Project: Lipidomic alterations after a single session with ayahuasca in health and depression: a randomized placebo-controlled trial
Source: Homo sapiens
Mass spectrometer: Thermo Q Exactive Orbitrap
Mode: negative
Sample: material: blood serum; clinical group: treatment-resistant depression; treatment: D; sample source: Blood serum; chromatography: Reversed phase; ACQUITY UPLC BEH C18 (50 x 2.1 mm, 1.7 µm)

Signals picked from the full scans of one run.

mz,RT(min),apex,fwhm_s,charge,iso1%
402.9997,1.40,1.6e5,15,-,-
162.9398,1.40,1.3e5,10,-,-
430.8609,1.40,1.3e5,13,-,-
625.1633,1.40,1.1e5,4,-,-
218.9633,1.40,1.0e5,41,-,-
408.8789,1.40,9.6e4,27,-,-
339.2901,1.40,7.3e4,60,-,-
412.9047,1.41,2.2e5,18,-,-
374.9197,1.41,7.8e4,21,-,-
401.2178,1.41,7.2e4,72,-,-
197.1182,1.41,6.7e4,39,-,-
146.9706,1.42,1.2e5,19,-,-
259.1187,1.42,6.7e4,26,-,-
330.9016,1.43,2.3e5,15,-,-
689.1760,1.43,9.4e4,4,-,-
141.0113,1.45,3.6e5,30,-,-
298.1564,1.46,6.8e4,4,-,-
753.1889,1.47,8.8e4,6,-,-
146.9185,1.48,7.3e4,11,-,-
987.0907,1.50,7.8e4,4,1,48
469.1397,1.53,2.0e5,5,-,-
146.9598,1.53,1.3e5,10,-,-
434.8860,1.53,7.1e4,43,-,-
499.1713,1.55,7.2e4,4,-,-
471.1366,1.55,7.1e4,3,-,-
431.1835,1.55,6.7e4,3,-,-
293.1246,1.57,4.0e5,4,-,-
345.1553,1.57,7.1e4,13,-,-
125.9000,1.58,9.3e4,18,-,-
211.9311,1.58,8.1e4,11,-,-
146.9181,1.58,6.6e4,13,-,-
140.9724,1.59,1.8e5,26,-,-
225.1860,1.59,6.7e4,14,-,-
172.9653,1.62,8.6e4,16,-,-
146.9597,1.63,1.2e5,5,-,-
131.0350,1.63,7.3e4,21,-,-
470.8852,1.67,6.9e4,13,-,-
436.8582,1.69,9.8e4,14,-,-
294.1793,1.69,7.7e4,7,-,-
236.9529,1.71,9.9e4,52,-,-
452.8723,1.71,6.8e4,39,-,-
194.9059,1.71,6.7e4,10,-,-
130.9921,1.72,1.2e5,11,-,-
442.8663,1.72,1.1e5,18,-,-
172.9656,1.72,8.9e4,9,-,-
215.1651,1.72,8.4e4,36,-,-
352.8571,1.72,6.5e4,16,-,-
371.8681,1.73,1.9e5,23,-,-
295.9202,1.73,1.3e5,51,-,-
347.8779,1.73,6.5e4,14,-,-
366.8858,1.74,1.8e5,23,-,-
412.8738,1.74,8.6e4,19,-,-
424.8560,1.74,7.7e4,15,-,-
147.0131,1.74,7.5e4,27,-,-
275.9712,1.77,6.9e4,17,-,-
141.0117,1.79,3.6e5,13,-,-
172.9501,1.79,9.8e4,61,-,-
274.8792,1.79,8.0e4,22,-,-
357.9747,1.79,7.1e4,5,-,-
433.9550,1.80,1.2e5,48,-,-
493.3383,1.82,8.3e4,30,-,-
376.9437,1.82,7.8e4,51,-,-
364.9284,1.82,7.4e4,50,-,-
444.8634,1.82,6.8e4,10,-,-
235.9209,1.82,6.6e4,22,-,-
373.8974,1.83,1.7e5,27,-,-
334.8965,1.83,1.7e5,29,-,-
469.8851,1.83,1.6e5,17,-,-
448.8461,1.83,1.0e5,16,-,-
365.8886,1.83,9.1e4,13,-,-
392.8509,1.83,7.0e4,13,-,-
336.8936,1.84,1.0e5,17,-,-
175.0976,1.84,9.1e4,6,-,-
470.2790,1.84,8.2e4,43,-,-
125.9000,1.85,7.5e4,17,-,-
516.8096,1.85,7.0e4,30,-,-
144.0276,1.87,2.1e5,7,-,-
123.0564,1.88,7.1e4,24,-,-
416.8837,1.88,6.5e4,18,-,-
148.9701,1.89,3.1e5,277,-,-
127.9965,1.89,1.2e5,11,-,-
358.8912,1.89,1.0e5,7,-,-
427.0184,1.89,9.2e4,4,-,-
146.9184,1.89,8.5e4,23,-,-
364.9509,1.89,7.7e4,6,-,-
147.9702,1.89,6.9e4,28,-,-
336.9096,1.90,4.3e5,10,1,17
418.9670,1.90,3.6e5,6,-,-
209.0043,1.90,3.1e5,7,-,-
478.9336,1.90,3.0e5,6,-,-
403.0000,1.90,2.6e5,4,-,-
282.9481,1.90,2.1e5,7,-,-
146.9720,1.90,1.7e5,50,-,-
551.0321,1.90,1.7e5,4,-,-
263.0125,1.90,1.7e5,5,-,-
256.9579,1.90,1.6e5,23,-,-
174.0019,1.90,1.4e5,4,-,-
500.9702,1.90,1.3e5,4,-,-
283.0285,1.90,1.3e5,5,-,-
168.0026,1.90,1.0e5,4,-,-
280.9790,1.90,9.6e4,4,-,-
616.8232,1.90,9.0e4,16,-,-
327.0003,1.90,8.3e4,19,-,-
374.9198,1.90,7.6e4,15,-,-
301.2170,1.90,7.5e4,5,-,-
415.2336,1.90,7.1e4,46,-,-
366.9932,1.90,6.8e4,7,-,-
638.8599,1.90,6.8e4,4,-,-
143.9913,1.92,4.3e5,7,-,-
418.9128,1.92,4.0e5,7,1,21
373.0103,1.92,3.9e5,4,-,-
440.9489,1.92,3.4e5,4,-,-
320.9968,1.92,3.2e5,7,-,-
144.0275,1.92,2.5e5,4,-,-
463.0121,1.92,2.2e5,6,-,-
345.0153,1.92,2.0e5,5,-,-
147.9629,1.92,1.9e5,279,-,-
230.0280,1.92,1.9e5,9,-,-
181.0094,1.92,1.7e5,7,-,-
455.0135,1.92,1.4e5,3,-,-
522.9520,1.92,1.2e5,4,-,-
362.9815,1.92,8.9e4,4,-,-
545.0151,1.92,6.7e4,4,-,-
197.9631,1.93,3.9e5,7,-,-
500.9159,1.93,2.0e5,6,-,-
496.8898,1.93,2.0e5,7,-,-
337.2361,1.93,6.9e4,41,-,-
345.1552,1.93,6.8e4,23,-,-
393.1711,1.93,6.6e4,9,-,-
140.9733,1.94,2.7e5,11,-,-
255.9602,1.94,2.5e5,23,-,-
410.1620,1.94,6.7e4,67,-,-
556.8568,1.95,1.6e5,9,-,-
231.1753,1.95,9.5e4,6,-,-
371.1703,1.96,7.6e4,69,-,-
230.9165,1.96,7.0e4,27,-,-
229.1079,1.96,6.7e4,9,-,-
167.0713,2.00,6.6e4,5,-,-
146.9739,2.00,6.5e4,6,-,-
141.0531,2.03,3.3e5,51,-,-
247.1701,2.04,9.1e4,5,-,-
277.2173,2.08,2.1e5,7,-,-
116.0798,2.08,7.3e4,78,-,-
343.1759,2.09,6.7e4,10,-,-
146.9599,2.14,1.4e5,10,-,-
294.8882,2.15,2.9e5,93,-,-
172.9656,2.16,9.2e4,18,-,-
228.2049,2.17,1.9e5,9,-,-
396.1460,2.17,8.2e4,4,-,-
141.0628,2.21,1.3e5,21,-,-
327.2329,2.22,2.4e5,6,1,35
172.9500,2.22,9.8e4,18,-,-
360.8790,2.22,6.8e4,19,-,-
146.9597,2.26,1.5e5,7,-,-
134.8651,2.26,7.4e4,24,-,-
141.0112,2.27,3.3e5,23,-,-
283.1915,2.27,6.8e4,26,-,-
162.9398,2.29,8.9e4,10,-,-
221.0666,2.29,6.7e4,12,-,-
158.9889,2.30,3.0e5,10,-,-
238.9939,2.30,1.4e5,7,-,-
253.1444,2.30,7.4e4,77,-,-
142.9751,2.31,1.1e5,14,-,-
330.9016,2.33,1.7e5,10,-,-
408.8793,2.33,9.4e4,7,-,-
125.9000,2.33,8.0e4,62,-,-
146.9598,2.35,1.4e5,16,-,-
330.9558,2.35,1.4e5,41,-,-
270.9351,2.35,1.2e5,15,-,-
300.0810,2.35,9.4e4,27,-,-
251.1481,2.36,7.5e4,53,-,-
331.1762,2.42,6.6e4,35,-,-
397.9308,2.45,8.2e4,18,-,-
172.9513,2.45,7.9e4,13,-,-
285.2072,2.47,6.8e4,60,-,-
334.9382,2.50,7.3e4,72,-,-
475.8534,2.51,7.9e4,37,-,-
146.9720,2.53,1.4e5,36,-,-
112.0016,2.53,8.1e4,67,-,-
141.0114,2.56,3.0e5,16,-,-
275.9713,2.56,9.3e4,69,-,-
172.9656,2.56,9.0e4,29,-,-
197.0204,2.56,6.7e4,17,-,-
572.8052,2.57,1.5e5,56,-,-
172.9499,2.58,8.7e4,8,-,-
255.1238,2.58,7.1e4,30,-,-
371.8681,2.59,2.6e5,89,-,-
334.9927,2.61,1.1e5,34,-,-
117.0194,2.62,7.2e4,73,-,-
311.9015,2.66,4.3e5,147,-,-
293.8910,2.67,3.8e5,146,-,-
293.9455,2.67,9.8e4,77,-,-
214.9685,2.67,8.4e4,84,-,-
140.9728,2.68,1.4e5,7,-,-
172.9501,2.68,8.9e4,25,-,-
213.1132,2.68,7.3e4,29,-,-
141.0114,2.72,3.1e5,18,-,-
516.8094,2.72,7.0e4,30,-,-
146.9601,2.73,1.4e5,16,-,-
510.8101,2.73,6.8e4,15,-,-
141.0619,2.74,1.4e5,16,-,-
294.1791,2.74,6.9e4,33,-,-
205.1597,2.77,2.9e5,7,-,-
136.9359,2.77,8.3e4,38,-,-
343.1760,2.79,7.5e4,17,-,-
249.1496,2.79,6.7e4,49,-,-
628.7461,2.80,8.1e4,39,-,-
493.3387,2.80,6.8e4,30,-,-
172.9657,2.82,9.3e4,27,-,-
165.0192,2.82,7.8e4,72,-,-
350.8500,2.82,7.4e4,66,-,-
141.0112,2.83,2.9e5,13,-,-
146.9599,2.83,1.3e5,15,-,-
141.0628,2.84,1.0e5,4,-,-
456.8430,2.87,7.6e4,54,-,-
508.8126,2.88,1.6e5,63,-,-
129.0194,2.88,1.0e5,49,-,-
113.0245,2.88,7.6e4,38,-,-
227.0924,2.88,6.8e4,13,-,-
167.0713,2.88,6.7e4,24,-,-
175.9542,2.88,6.5e4,104,-,-
352.9487,2.89,1.5e5,75,-,-
259.1187,2.89,7.3e4,60,-,-
375.2207,2.90,1.3e5,7,-,-
358.9459,2.90,7.8e4,16,-,-
142.0121,2.90,6.8e4,99,-,-
361.2358,2.91,1.3e5,7,-,-
274.8794,2.94,9.1e4,95,-,-
144.0277,2.94,8.3e4,10,-,-
512.8384,2.96,1.4e5,14,-,-
163.0764,2.98,7.5e4,10,-,-
141.0112,2.99,2.9e5,9,-,-
312.8988,3.00,3.2e5,88,-,-
430.8355,3.00,2.5e5,58,-,-
372.8650,3.00,1.9e5,81,-,-
534.8203,3.00,1.0e5,44,-,-
172.9500,3.00,8.7e4,8,-,-
452.2941,3.00,8.2e4,31,-,-
392.8507,3.00,7.3e4,66,-,-
229.1080,3.00,7.1e4,30,-,-
173.0454,3.00,6.8e4,43,-,-
448.8461,3.01,1.2e5,58,-,-
494.8280,3.01,1.2e5,76,-,-
294.9424,3.01,1.0e5,29,-,-
113.0608,3.01,7.9e4,43,-,-
432.8324,3.01,7.2e4,22,-,-
385.9704,3.03,1.7e5,45,-,-
452.8728,3.03,8.6e4,57,-,-
573.8047,3.03,7.3e4,41,-,-
147.9701,3.03,6.7e4,62,-,-
509.8121,3.04,7.9e4,23,-,-
470.8280,3.05,8.4e4,87,-,-
141.0627,3.06,1.1e5,27,-,-
412.8242,3.06,7.3e4,61,-,-
141.0113,3.08,2.5e5,13,-,-
352.8570,3.08,8.0e4,72,-,-
327.1807,3.08,7.8e4,89,-,-
426.8526,3.08,6.8e4,14,-,-
329.2486,3.08,6.6e4,7,-,-
550.7687,3.09,7.4e4,77,-,-
125.9001,3.10,9.0e4,18,-,-
117.0558,3.11,8.2e4,77,-,-
470.8850,3.12,1.1e5,23,-,-
337.1426,3.14,2.0e5,5,-,-
376.9437,3.14,8.4e4,61,-,-
310.9564,3.15,7.1e4,10,-,-
357.9745,3.15,6.5e4,74,-,-
347.1713,3.16,2.2e5,6,-,-
146.9719,3.16,1.5e5,31,-,-
543.2843,3.17,1.0e5,32,-,-
146.9183,3.19,7.6e4,75,-,-
122.0248,3.19,7.3e4,126,-,-
348.2754,3.21,1.2e5,23,-,-
211.9313,3.21,9.9e4,90,-,-
418.9672,3.21,7.3e4,8,-,-
339.2902,3.21,7.1e4,65,-,-
149.0607,3.22,6.6e4,36,-,-
141.0115,3.24,2.6e5,16,-,-
236.9531,3.24,1.5e5,100,-,-
500.2782,3.24,1.1e5,4,-,-
426.8530,3.24,7.6e4,7,-,-
146.9598,3.25,1.5e5,29,-,-
253.1444,3.25,9.4e4,36,-,-
301.1292,3.25,6.8e4,21,-,-
206.9804,3.25,6.5e4,10,-,-
169.0170,3.26,8.3e4,3,-,-
314.9803,3.27,2.0e5,55,-,-
382.0125,3.27,1.8e5,30,-,-
354.9255,3.27,6.8e4,10,-,-
347.8781,3.28,1.1e5,70,-,-
171.0663,3.28,9.6e4,30,-,-
127.0764,3.28,9.0e4,68,-,-
538.9984,3.30,2.4e5,35,-,-
463.0124,3.30,2.0e5,46,-,-
442.9795,3.30,1.5e5,32,-,-
188.9718,3.30,7.8e4,53,-,-
396.1461,3.30,7.5e4,62,-,-
255.1238,3.30,7.4e4,23,-,-
183.0047,3.30,7.4e4,10,-,-
330.9469,3.31,1.7e5,41,-,-
490.8729,3.31,1.3e5,45,-,-
431.8350,3.31,9.4e4,91,-,-
220.0107,3.31,8.8e4,16,-,-
140.9735,3.31,8.6e4,7,-,-
231.0873,3.31,6.9e4,85,-,-
275.9714,3.31,6.8e4,8,-,-
412.8950,3.32,2.0e5,43,-,-
219.9990,3.32,1.1e5,26,-,-
189.9795,3.32,1.0e5,25,-,-
367.8856,3.32,8.3e4,39,-,-
358.9512,3.32,7.4e4,32,-,-
161.0455,3.32,7.1e4,18,-,-
221.0666,3.32,6.9e4,10,-,-
257.1395,3.33,8.8e4,61,-,-
550.8400,3.33,7.9e4,17,-,-
410.1621,3.33,7.5e4,14,-,-
357.1917,3.33,7.0e4,38,-,-
141.0115,3.35,2.6e5,18,-,-
301.0105,3.35,1.4e5,26,-,-
376.9970,3.35,8.4e4,7,-,-
249.1495,3.35,7.6e4,21,-,-
271.9255,3.35,7.3e4,10,-,-
227.0925,3.35,6.8e4,7,-,-
414.8725,3.36,1.0e5,56,-,-
267.2330,3.36,9.5e4,13,-,-
468.8366,3.36,9.1e4,67,-,-
251.1481,3.36,7.2e4,43,-,-
212.9285,3.36,6.9e4,31,-,-
378.9851,3.37,1.6e5,30,-,-
272.9227,3.37,8.9e4,27,-,-
168.0302,3.37,8.8e4,83,-,-
186.1135,3.37,6.7e4,9,-,-
174.9924,3.38,3.8e5,34,-,-
217.0201,3.38,1.1e5,7,-,-
568.9476,3.38,1.0e5,28,-,-
315.9162,3.38,8.8e4,51,-,-
431.2283,3.38,7.2e4,11,-,-
330.8926,3.40,2.9e5,37,-,-
237.9504,3.40,1.2e5,88,-,-
117.0557,3.40,8.5e4,13,-,-
219.9775,3.41,2.0e5,62,-,-
428.9149,3.41,1.5e5,27,-,-
492.9617,3.41,1.1e5,20,-,-
283.1915,3.41,7.3e4,7,-,-
123.0564,3.41,7.2e4,23,-,-
280.2360,3.41,6.5e4,13,-,-
285.0261,3.42,3.6e5,22,-,-
379.0036,3.42,3.4e5,15,-,-
365.0314,3.42,2.9e5,20,-,-
194.9556,3.42,2.7e5,48,-,-
204.0263,3.42,2.2e5,18,-,-
442.0199,3.42,1.1e5,20,-,-
375.1660,3.42,8.5e4,33,-,-
366.8858,3.43,3.3e5,146,-,-
176.9809,3.43,2.3e5,18,-,-
614.9840,3.43,2.1e5,11,-,-
408.8696,3.43,1.7e5,44,-,-
336.9517,3.43,1.7e5,23,-,-
316.9123,3.43,1.1e5,8,-,-
279.0391,3.43,9.5e4,15,-,-
412.9376,3.43,8.9e4,20,-,-
188.0051,3.43,6.7e4,7,-,-
476.9844,3.44,3.2e5,18,1,32
344.9989,3.44,2.7e5,21,-,-
295.9202,3.44,2.3e5,129,-,-
216.9889,3.44,2.0e5,53,-,-
434.9319,3.44,1.7e5,21,-,-
302.9989,3.44,1.4e5,48,-,-
424.8561,3.44,1.3e5,32,-,-
550.8396,3.44,9.4e4,17,-,-
178.9782,3.44,9.1e4,20,-,-
184.0101,3.44,8.6e4,13,-,-
216.9942,3.46,4.4e5,42,-,-
394.9812,3.46,4.4e5,20,1,38
343.0369,3.46,4.2e5,12,1,33
360.9766,3.46,3.5e5,34,-,-
314.9156,3.46,3.2e5,19,-,-
141.0115,3.46,2.8e5,19,-,-
390.9137,3.46,2.7e5,37,-,-
209.9341,3.46,2.3e5,149,-,-
216.9170,3.46,2.1e5,14,-,-
224.9927,3.46,1.9e5,37,-,-
269.0131,3.46,1.8e5,24,-,-
476.2778,3.46,1.5e5,4,-,-
222.9764,3.46,1.3e5,23,-,-
216.9858,3.46,1.3e5,40,-,-
194.9280,3.46,1.2e5,38,-,-
194.9816,3.46,1.0e5,12,-,-
276.9312,3.46,1.0e5,23,-,-
401.9993,3.46,9.4e4,12,-,-
416.9742,3.46,8.5e4,13,-,-
366.0336,3.46,8.0e4,4,-,-
345.1554,3.46,6.8e4,27,-,-
228.0452,3.47,1.5e5,16,-,-
380.0050,3.47,1.4e5,11,-,-
599.0067,3.47,1.3e5,21,-,-
159.0148,3.47,1.2e5,17,-,-
425.0400,3.47,1.0e5,9,-,-
472.9168,3.47,9.2e4,33,-,-
501.0262,3.47,9.0e4,12,-,-
